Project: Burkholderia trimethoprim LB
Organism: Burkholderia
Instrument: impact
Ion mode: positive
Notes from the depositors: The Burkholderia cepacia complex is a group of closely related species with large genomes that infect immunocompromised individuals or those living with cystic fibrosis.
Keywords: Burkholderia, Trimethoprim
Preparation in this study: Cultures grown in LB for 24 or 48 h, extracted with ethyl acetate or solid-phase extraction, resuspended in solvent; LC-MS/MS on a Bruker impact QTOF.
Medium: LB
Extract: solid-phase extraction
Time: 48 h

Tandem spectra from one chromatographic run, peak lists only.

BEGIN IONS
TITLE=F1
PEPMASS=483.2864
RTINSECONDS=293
70.068 348
71.072 17
74.064 33
84.048 35
86.100 105
98.064 37
101.076 27
126.061 41
126.097 18
167.125 19
169.141 24
183.157 137
195.121 33
211.153 155
212.156 19
215.148 999
216.152 111
230.124 29
294.194 34
308.211 70
312.206 33
316.201 91
317.204 18
376.238 27
391.252 38
409.263 40
415.761 32
416.260 17
417.759 23
421.300 25
424.766 35
425.268 20
426.290 23
474.303 118
474.803 81
475.304 28
END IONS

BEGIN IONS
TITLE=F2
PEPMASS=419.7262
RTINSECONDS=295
70.068 475
71.071 20
86.100 38
115.091 11
116.076 17
120.086 44
127.092 54
133.066 55
138.134 22
155.088 249
156.090 20
183.157 120
184.161 12
211.153 15
213.096 90
217.143 133
218.147 17
229.166 14
230.123 999
231.126 106
240.181 30
245.139 93
246.144 13
252.146 39
337.238 71
338.243 12
365.234 124
366.238 25
399.220 32
END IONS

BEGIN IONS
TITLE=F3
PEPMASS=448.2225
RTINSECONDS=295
70.068 211
84.084 31
86.101 31
102.059 47
103.059 32
104.057 54
116.076 55
120.086 999
121.090 87
129.108 60
147.119 80
197.137 28
217.130 162
244.176 214
245.140 42
249.134 194
277.130 221
278.134 36
END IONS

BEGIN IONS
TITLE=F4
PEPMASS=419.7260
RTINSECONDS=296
70.068 487
71.072 27
86.100 36
116.076 17
120.086 46
127.092 57
133.067 44
138.134 22
155.088 272
156.090 26
183.157 129
184.160 12
195.121 13
211.153 12
213.096 88
214.098 12
217.143 162
218.146 25
229.143 15
230.123 999
231.126 88
232.128 12
240.180 37
245.138 115
246.142 14
252.144 52
257.140 14
285.208 14
337.237 59
365.234 110
366.238 32
399.221 31
END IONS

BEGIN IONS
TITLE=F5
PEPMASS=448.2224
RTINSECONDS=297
70.068 376
84.084 61
86.100 56
104.057 63
110.075 54
116.076 52
120.086 999
121.089 77
129.108 58
147.119 72
197.137 60
217.131 276
244.141 54
244.175 217
245.139 76
249.133 145
277.130 179
END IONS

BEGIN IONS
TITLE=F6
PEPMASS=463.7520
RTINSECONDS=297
70.068 326
71.072 16
72.084 29
84.048 71
86.100 48
98.064 31
101.075 40
120.086 107
126.061 35
148.067 25
167.125 19
169.140 82
181.105 25
195.121 42
197.136 105
199.116 14
209.101 30
217.142 126
218.145 19
227.112 46
233.174 18
245.123 999
246.127 118
247.129 14
294.193 25
341.713 33
342.196 97
343.199 18
355.176 16
356.161 15
358.228 25
373.187 24
413.272 13
427.288 29
441.268 28
455.284 48
END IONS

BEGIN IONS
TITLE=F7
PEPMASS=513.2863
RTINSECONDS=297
70.068 776
72.084 229
84.048 160
86.100 118
98.064 62
101.075 118
118.091 317
120.086 231
126.060 113
169.141 180
171.156 113
183.120 60
195.121 101
197.136 250
199.116 344
199.152 119
215.148 71
217.142 243
227.112 388
229.128 133
229.164 245
245.126 710
246.130 96
256.156 91
284.151 311
326.184 104
342.196 215
344.196 999
345.198 159
358.228 92
414.235 137
427.288 92
441.269 108
454.765 165
455.280 229
472.311 67
END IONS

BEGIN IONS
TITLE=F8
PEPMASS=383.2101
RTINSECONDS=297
70.068 205
72.084 242
83.089 132
86.064 351
86.100 49
89.111 98
97.105 253
107.090 62
114.060 189
125.101 186
127.093 57
130.071 162
131.087 353
132.087 145
158.125 50
159.098 999
160.101 105
170.067 134
187.094 59
191.074 75
213.147 126
230.173 115
241.144 47
244.103 59
246.133 82
255.180 76
258.171 60
275.198 130
296.164 88
303.169 111
312.174 360
312.675 126
362.234 58
374.221 520
374.721 233
375.222 43
END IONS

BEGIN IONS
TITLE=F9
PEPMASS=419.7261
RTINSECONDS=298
70.068 610
86.101 45
110.076 32
120.086 69
127.092 46
133.066 62
155.087 277
183.157 145
213.096 92
217.142 174
229.164 52
230.123 999
231.126 108
240.181 53
245.138 99
252.144 65
337.237 68
365.233 127
END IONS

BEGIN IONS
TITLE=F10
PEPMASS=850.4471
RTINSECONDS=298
70.068 47
84.085 16
86.100 17
132.086 141
167.088 50
183.157 79
201.147 552
202.150 66
211.152 46
213.097 21
229.143 459
230.123 422
231.127 40
236.149 23
244.139 39
257.139 999
258.143 137
264.145 81
314.164 30
349.238 168
350.240 31
354.197 36
377.235 60
411.220 343
412.224 72
496.313 45
508.279 32
524.309 34
593.368 83
594.374 48
621.366 61
END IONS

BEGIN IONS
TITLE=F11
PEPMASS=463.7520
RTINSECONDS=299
70.068 327
71.072 16
72.084 28
84.048 71
86.100 50
98.064 32
101.075 38
120.086 110
126.060 43
148.066 26
167.125 21
169.140 83
181.104 25
195.121 44
197.136 108
199.116 14
209.101 29
217.142 128
218.146 18
227.112 45
233.174 19
245.123 999
246.126 119
294.193 26
341.713 34
342.195 104
343.199 23
355.176 19
356.160 16
358.227 28
373.187 23
413.272 14
427.288 33
441.267 30
455.283 56
456.287 15
END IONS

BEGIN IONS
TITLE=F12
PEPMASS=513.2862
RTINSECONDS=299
70.068 999
72.084 267
84.048 199
86.100 149
98.064 81
101.075 150
118.091 325
120.085 277
126.060 103
169.141 225
171.156 147
195.121 101
197.136 240
199.116 289
199.152 144
209.101 77
215.147 81
217.142 262
227.112 361
229.127 127
229.164 149
245.124 801
246.135 112
247.138 72
256.154 68
284.151 201
326.186 78
342.196 252
344.195 912
345.199 150
358.228 76
414.235 135
427.288 77
441.268 110
454.765 193
455.280 213
END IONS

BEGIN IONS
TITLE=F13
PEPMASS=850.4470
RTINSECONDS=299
70.068 43
84.084 17
132.086 148
167.089 42
183.157 90
201.147 571
202.151 71
211.152 36
229.143 454
230.123 392
231.127 44
236.149 30
244.139 33
252.181 21
257.139 999
258.142 149
264.144 60
314.164 25
349.238 142
354.194 26
377.234 68
411.219 279
412.223 55
496.314 38
508.277 27
524.310 31
593.369 104
594.371 39
621.364 71
END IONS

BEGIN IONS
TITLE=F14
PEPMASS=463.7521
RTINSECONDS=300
70.068 331
71.072 16
72.084 30
84.048 69
86.100 51
98.064 34
101.075 38
120.085 111
126.060 41
148.066 26
167.124 21
169.140 84
181.104 27
195.120 45
197.136 107
199.115 15
209.100 29
217.142 136
218.145 18
227.111 45
233.174 17
245.123 999
246.126 125
247.128 15
294.193 26
341.713 36
342.195 107
343.198 20
355.176 20
356.161 15
358.227 29
373.187 24
427.287 33
441.267 27
455.282 55
456.286 14
END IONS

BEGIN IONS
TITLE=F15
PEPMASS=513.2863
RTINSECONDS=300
70.068 919
72.084 287
84.048 223
86.100 169
98.064 71
101.075 131
118.091 288
120.086 246
126.060 108
169.140 179
171.156 157
195.119 123
197.136 213
199.116 330
199.152 141
217.142 308
227.112 402
229.127 130
229.164 80
245.124 999
246.130 138
247.139 70
284.150 120
326.184 106
342.195 295
344.195 914
345.198 141
358.227 102
390.240 74
414.235 152
414.737 82
427.286 109
441.267 93
454.766 149
455.279 254
472.310 72
END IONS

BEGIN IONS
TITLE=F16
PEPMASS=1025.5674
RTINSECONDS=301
70.068 220
169.140 539
197.136 684
198.138 93
217.142 90
227.111 102
229.127 106
245.137 194
247.139 86
294.193 217
342.195 401
344.196 504
358.227 145
413.272 155
427.287 136
441.266 243
454.247 211
455.284 581
456.287 150
472.260 175
472.311 145
486.292 286
526.361 118
554.356 369
555.357 191
571.383 86
583.348 999
584.351 330
585.356 84
654.425 196
682.420 775
683.422 283
827.463 227
828.464 117
926.534 247
927.537 118
END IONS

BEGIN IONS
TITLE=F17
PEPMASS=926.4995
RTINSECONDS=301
70.068 239
120.086 72
126.060 67
148.066 89
169.140 429
197.136 566
209.100 77
217.142 92
245.125 438
294.193 175
342.194 314
355.175 203
356.161 100
358.226 173
373.187 83
413.271 140
427.287 157
441.267 224
455.283 540
456.286 141
472.311 140
486.290 263
487.294 71
526.360 156
554.356 357
555.355 221
571.383 95
583.347 999
584.350 330
585.358 79
654.424 223
655.427 79
682.420 571
683.423 214
827.463 310
828.467 141
END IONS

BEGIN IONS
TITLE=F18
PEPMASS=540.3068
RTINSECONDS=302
70.068 706
86.100 192
110.075 192
116.075 206
120.085 59
129.107 73
155.124 56
167.088 255
183.156 87
200.147 309
201.131 152
211.152 141
215.147 999
216.151 143
217.142 255
226.164 173
228.143 159
229.163 137
244.138 81
251.160 52
308.208 72
316.200 104
426.760 100
427.265 85
540.307 323
END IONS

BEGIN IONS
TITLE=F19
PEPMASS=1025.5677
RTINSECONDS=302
70.068 197
169.140 423
197.136 648
217.142 105
229.127 113
245.136 214
247.139 81
294.194 179
342.194 377
344.195 470
345.199 81
358.225 153
359.225 84
413.271 122
427.286 140
441.266 232
454.249 182
455.283 573
456.287 150
472.259 173
472.310 146
486.290 272
526.358 113
554.355 361
555.356 172
571.382 93
583.346 999
584.348 343
654.424 210
682.418 768
683.421 269
781.491 82
827.460 309
828.465 124
926.534 306
927.538 132
END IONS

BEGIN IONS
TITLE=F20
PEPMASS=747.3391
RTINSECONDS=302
70.068 786
84.085 82
101.112 45
110.076 57
120.086 55
129.107 168
130.091 63
147.118 220
183.156 42
203.110 43
211.152 41
215.146 48
217.142 67
226.163 134
229.162 68
232.072 149
244.138 181
244.175 999
245.139 72
245.178 133
260.068 64
266.136 51
341.195 192
357.125 263
744.915 110
745.417 152
END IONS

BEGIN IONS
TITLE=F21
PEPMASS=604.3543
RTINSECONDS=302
70.068 455
86.100 173
98.064 36
110.076 196
116.075 119
120.086 102
126.060 42
136.081 211
138.072 54
164.051 35
166.067 453
167.071 45
183.156 302
211.153 160
212.149 42
217.143 80
226.128 52
229.164 999
230.167 126
233.138 63
245.137 41
249.170 226
251.159 71
261.144 97
277.166 94
279.156 150
296.173 48
323.183 63
326.220 104
328.236 53
331.174 89
376.238 95
428.231 204
429.233 38
489.300 62
554.817 65
END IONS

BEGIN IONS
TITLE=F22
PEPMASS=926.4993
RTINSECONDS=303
70.068 228
120.085 77
126.060 67
148.066 84
169.140 435
197.136 554
209.100 78
217.142 99
245.124 413
294.192 177
342.194 308
355.174 198
356.160 98
358.226 162
373.186 86
413.270 137
427.286 160
441.266 230
455.282 558
456.285 141
472.309 138
486.289 263
487.293 65
526.359 149
554.355 340
555.354 221
571.382 93
583.346 999
584.349 327
585.355 78
654.423 216
655.426 79
682.419 534
683.422 203
827.462 312
828.465 138
END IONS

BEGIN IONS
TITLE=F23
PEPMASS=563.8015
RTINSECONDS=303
70.068 440
84.047 27
86.100 89
98.064 54
116.075 48
120.085 170
126.060 51
130.055 34
136.081 33
147.081 155
169.140 34
181.104 42
182.088 95
183.156 170
195.120 60
199.115 52
210.132 32
211.152 154
212.149 55
227.111 62
229.163 71
244.138 740
245.140 153
278.162 48
280.177 49
296.172 91
298.188 60
341.195 999
342.198 207
367.248 38
395.243 78
442.256 45
488.270 81
508.331 43
526.288 55
END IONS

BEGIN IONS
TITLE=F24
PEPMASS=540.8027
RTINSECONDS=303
70.068 606
84.048 46
86.100 213
110.075 182
116.075 190
120.086 51
129.107 64
167.088 191
183.156 99
200.147 195
201.130 184
211.152 86
215.147 999
216.150 112
217.141 186
226.164 167
228.142 75
229.126 78
229.162 63
235.127 65
244.139 63
308.207 59
316.197 113
426.761 95
539.300 758
540.810 111
END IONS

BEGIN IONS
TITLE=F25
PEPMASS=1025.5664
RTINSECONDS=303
70.068 170
169.140 401
197.136 606
217.142 83
227.111 110
229.127 98
245.136 215
294.192 197
342.194 384
344.195 461
345.197 86
358.226 156
413.270 130
427.285 146
441.267 252
454.248 192
455.243 82
455.282 570
456.286 140
472.258 160
472.310 124
486.290 244
526.359 132
554.354 357
555.355 196
571.380 90
583.346 999
584.350 311
585.352 84
654.421 183
682.418 740
683.421 263
827.462 299
828.463 113
926.532 232
927.534 134
END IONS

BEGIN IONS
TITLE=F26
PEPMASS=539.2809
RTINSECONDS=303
70.068 574
86.100 194
110.075 182
116.075 152
120.086 60
129.107 76
167.088 212
183.156 116
200.146 161
201.131 151
211.151 161
215.147 999
216.151 96
217.142 174
226.163 198
228.142 73
229.127 79
229.162 115
235.128 73
244.138 54
251.158 54
253.139 63
308.210 62
316.199 113
326.185 72
426.760 117
END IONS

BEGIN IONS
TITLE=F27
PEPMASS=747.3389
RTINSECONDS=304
70.068 677
84.084 65
101.111 41
110.075 34
116.075 58
120.085 57
126.059 30
129.107 140
130.091 57
147.118 243
183.156 32
211.153 38
215.147 52
217.140 76
226.163 149
229.163 60
232.072 167
244.138 152
244.174 999
245.178 113
260.069 77
266.135 41
329.129 40
341.195 148
357.125 235
358.127 49
744.914 118
745.418 138
END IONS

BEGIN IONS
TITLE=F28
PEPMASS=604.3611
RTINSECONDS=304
70.068 482
72.083 43
86.100 197
110.076 181
116.075 137
120.085 140
126.060 46
136.081 243
138.071 61
166.067 458
183.156 310
195.120 46
211.152 170
212.150 45
217.141 77
226.127 70
229.163 999
230.166 120
233.139 66
249.169 204
251.159 90
261.144 67
277.166 74
279.156 159
296.171 52
323.183 67
326.218 102
328.236 46
331.175 76
376.236 87
395.243 45
428.231 229
429.233 44
489.299 52
554.815 39
604.369 390
END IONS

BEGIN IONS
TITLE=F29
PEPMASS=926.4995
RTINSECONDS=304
70.068 243
120.085 75
126.059 72
148.066 84
169.140 458
197.136 577
209.100 72
217.141 93
245.124 434
294.192 192
342.194 320
355.174 210
356.160 109
358.225 180
373.185 88
413.270 140
427.286 168
441.266 248
455.282 560
456.285 149
472.310 143
486.289 270
487.292 69
526.359 155
554.354 351
555.353 226
571.382 88
583.346 999
584.349 329
585.356 73
654.422 213
655.426 80
682.418 529
683.421 208
827.461 293
828.464 130
END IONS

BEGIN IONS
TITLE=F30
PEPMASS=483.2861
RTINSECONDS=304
70.068 352
71.071 18
74.063 40
84.048 39
86.100 120
98.064 45
101.075 30
110.075 15
116.075 26
126.059 41
126.096 16
167.125 19
169.140 26
183.156 128
195.120 34
211.152 155
212.155 19
215.147 999
216.150 104
229.162 18
230.122 28
244.138 20
294.192 26
308.208 66
312.203 34
316.198 97
367.230 17
376.235 17
391.249 28
409.260 31
415.758 21
421.296 25
424.762 20
474.297 81
474.799 61
475.299 18
END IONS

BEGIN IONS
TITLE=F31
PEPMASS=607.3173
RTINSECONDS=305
70.068 475
86.100 81
106.054 53
115.091 55
120.085 190
126.059 65
183.156 207
195.120 120
211.152 150
212.149 129
216.106 60
217.090 67
226.127 189
229.163 103
230.167 60
234.117 64
278.160 47
296.171 106
298.186 79
314.146 105
323.183 157
331.173 266
332.174 44
367.247 49
395.244 104
428.229 999
429.232 233
508.332 74
526.288 61
554.816 196
555.317 111
555.817 49
575.304 99
598.332 73
598.832 81
605.376 68
END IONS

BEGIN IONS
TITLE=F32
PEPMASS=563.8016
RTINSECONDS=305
70.068 475
86.100 81
98.064 41
104.057 30
116.076 39
120.085 199
126.059 61
136.081 35
147.081 149
169.140 42
181.104 39
182.088 84
183.156 130
195.120 59
199.114 39
211.151 135
212.149 45
215.147 33
227.111 55
229.163 58
244.138 742
245.140 106
280.176 41
296.172 69
298.187 63
326.219 42
341.194 999
342.197 175
367.247 49
377.231 39
395.243 66
409.258 32
442.258 47
488.267 75
508.331 55
526.290 48
END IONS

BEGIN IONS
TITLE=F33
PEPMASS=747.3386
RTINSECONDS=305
70.068 787
71.071 26
84.084 102
86.099 34
101.111 65
104.057 30
110.076 44
116.075 35
120.085 39
126.059 25
129.107 170
130.091 54
147.118 258
183.158 37
215.146 43
217.141 88
226.163 142
229.162 54
232.073 155
244.138 147
244.175 999
245.141 67
245.178 137
260.069 55
329.128 48
341.195 158
342.196 38
357.124 216
358.128 47
744.914 97
745.414 148
END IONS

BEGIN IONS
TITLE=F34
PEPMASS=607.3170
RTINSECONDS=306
70.068 418
86.100 55
106.054 48
115.091 55
120.085 192
126.060 54
183.155 151
195.119 119
198.131 42
199.114 41
211.152 125
212.148 99
216.105 62
217.089 66
226.127 182
229.163 68
234.117 65
278.160 45
296.172 94
298.187 68
314.146 79
323.183 155
331.173 262
332.176 51
367.248 56
395.243 107
428.229 999
429.232 230
508.331 72
526.288 74
554.816 176
555.317 95
555.818 44
575.304 84
598.336 60
598.833 62
END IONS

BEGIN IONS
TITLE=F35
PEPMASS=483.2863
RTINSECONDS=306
70.068 400
74.063 29
84.048 42
86.100 110
98.064 48
101.075 39
110.076 28
116.075 35
126.059 47
167.124 21
169.140 22
183.155 137
184.159 21
195.119 42
199.116 24
211.152 137
212.110 17
215.146 999
216.149 104
217.150 19
229.161 28
230.122 29
244.138 24
294.193 34
308.208 61
312.204 23
316.199 85
317.201 17
326.218 24
391.249 28
409.260 30
415.756 19
421.296 19
424.763 20
474.297 93
474.796 53
END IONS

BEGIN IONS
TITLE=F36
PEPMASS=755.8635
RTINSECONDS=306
70.068 488
86.100 140
156.082 600
185.098 199
189.092 121
211.150 228
212.110 226
215.147 669
217.089 618
217.141 291
226.126 142
227.111 237
229.163 332
244.139 258
245.139 228
268.176 144
288.130 225
320.148 161
326.219 195
344.195 999
366.228 201
433.233 166
577.328 271
752.913 258
END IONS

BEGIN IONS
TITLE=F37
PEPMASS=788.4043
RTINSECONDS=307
70.068 128
104.057 99
120.085 159
217.140 143
226.127 160
229.162 190
245.136 133
266.134 229
323.184 140
331.172 327
428.229 999
429.232 230
476.280 120
END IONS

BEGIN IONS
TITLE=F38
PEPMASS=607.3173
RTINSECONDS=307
70.068 450
86.099 51
106.053 42
115.090 56
120.085 217
126.059 51
183.155 148
195.120 136
198.130 44
199.115 42
211.151 130
212.147 109
216.105 60
217.089 73
226.126 187
234.116 73
278.160 51
280.175 41
296.171 104
298.187 65
314.145 80
323.182 155
331.173 260
332.175 43
367.246 46
395.243 113
428.229 999
429.232 231
508.331 78
526.288 74
554.815 169
555.318 94
555.818 43
575.302 95
598.333 59
598.832 63
END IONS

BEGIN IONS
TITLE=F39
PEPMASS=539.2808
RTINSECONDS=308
70.068 802
86.099 185
110.075 367
116.075 342
120.086 70
129.106 133
167.086 405
169.140 68
183.155 95
201.129 263
211.152 127
212.109 70
215.147 999
216.150 93
217.141 279
226.164 308
229.126 126
235.128 149
244.138 186
253.139 133
308.207 88
316.198 108
426.759 122
427.266 131
END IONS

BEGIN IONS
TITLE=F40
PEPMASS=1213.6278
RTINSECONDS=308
183.155 14
211.152 27
245.135 12
296.170 23
323.181 11
331.171 32
377.231 12
395.243 46
409.258 10
428.228 999
429.232 200
430.233 25
480.336 11
490.320 18
508.330 29
509.335 11
526.287 25
575.303 73
576.306 22
639.376 49
640.379 13
673.362 21
758.452 18
768.438 12
786.449 140
787.451 62
788.452 19
883.504 19
END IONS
